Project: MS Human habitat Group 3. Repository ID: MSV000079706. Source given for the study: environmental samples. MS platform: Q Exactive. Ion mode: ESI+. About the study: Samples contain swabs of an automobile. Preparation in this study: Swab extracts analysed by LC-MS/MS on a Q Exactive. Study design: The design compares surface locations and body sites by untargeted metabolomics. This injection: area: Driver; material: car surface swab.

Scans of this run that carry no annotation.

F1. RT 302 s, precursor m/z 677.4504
mz,intensity
81.0706,7
83.0861,4
87.0448,3
89.0605,6
95.0860,8
97.1018,5
101.0603,5
107.0859,8
109.1016,7
117.0913,3
119.0858,4
121.1015,6
123.0808,3
125.0964,9
133.0864,4
133.1029,4
135.0807,3
135.1170,4
147.1169,4
149.0980,3
153.0911,3
159.1171,3
163.1118,4
184.0734,6
189.1147,5
227.1274,6
635.3986,5
677.4464,100

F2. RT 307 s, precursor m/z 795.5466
mz,intensity
227.1271,1
795.5439,100

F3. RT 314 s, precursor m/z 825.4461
mz,intensity
267.2104,6
268.2139,3
407.2190,20
423.2140,100
424.2171,31
425.2289,50
426.2324,4

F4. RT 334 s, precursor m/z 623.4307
mz,intensity
81.0705,18
83.0861,11
93.0704,12
95.0860,26
105.0339,11
105.0702,16
107.0859,23
109.1015,23
117.0912,12
119.0858,18
121.1014,17
123.1170,11
133.1012,14
135.0805,11
135.1169,11
137.1325,16
145.1011,12
147.1169,12
163.0753,35
175.1493,14
189.1638,10
203.1793,11
229.1587,11
417.3150,14
435.3255,24
605.4210,24
606.4243,13
623.4355,100

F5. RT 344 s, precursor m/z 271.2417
mz,intensity
81.0704,36
83.0862,13
93.0704,19
95.0860,54
105.0702,30
107.0858,28
109.1015,75
119.0857,35
121.1013,29
123.1170,53
133.1012,64
135.0806,13
135.1168,30
145.1012,19
147.1167,48
149.0960,15
149.1324,24
159.1168,17
161.1324,64
163.1481,21
173.1326,19
175.1482,69
187.1481,25
189.1637,100
190.1673,19
201.1636,45
215.1794,29
229.2352,19

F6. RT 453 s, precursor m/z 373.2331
mz,intensity
90.9771,69
127.9995,3
327.1924,7
327.2268,100
328.2299,28
373.2359,32

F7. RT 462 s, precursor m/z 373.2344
mz,intensity
80.9490,3
90.9772,85
112.8678,3
172.9028,3
327.1909,6
327.2265,100
328.2301,31
373.2356,26

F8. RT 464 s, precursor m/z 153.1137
mz,intensity
83.0610,8
85.0766,14
88.0048,13
89.0025,22
94.0656,5
95.0609,19
96.0813,7
97.0101,5
97.0765,8
98.0077,12
100.0148,10
101.0123,6
109.0764,16
110.0717,23
111.0676,8
111.0805,12
111.0920,40
112.0873,100
113.0714,6
113.0918,5
113.1077,12
113.9639,9
114.1029,7
117.9596,6
124.0869,6
136.0870,27
137.1089,5
153.1153,68

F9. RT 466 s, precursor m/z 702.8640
mz,intensity
89.0603,3
90.9772,39
158.9641,49
226.9514,100
227.9545,4
294.9389,7
362.9266,21
430.9127,5

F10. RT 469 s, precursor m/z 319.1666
mz,intensity
90.9775,2
184.8914,6
198.8401,3
216.8522,7
234.8600,14
244.8595,9
246.8589,5
254.8441,10
256.8430,20
272.8593,24
273.8609,7
274.8543,75
297.8748,6
319.1664,100
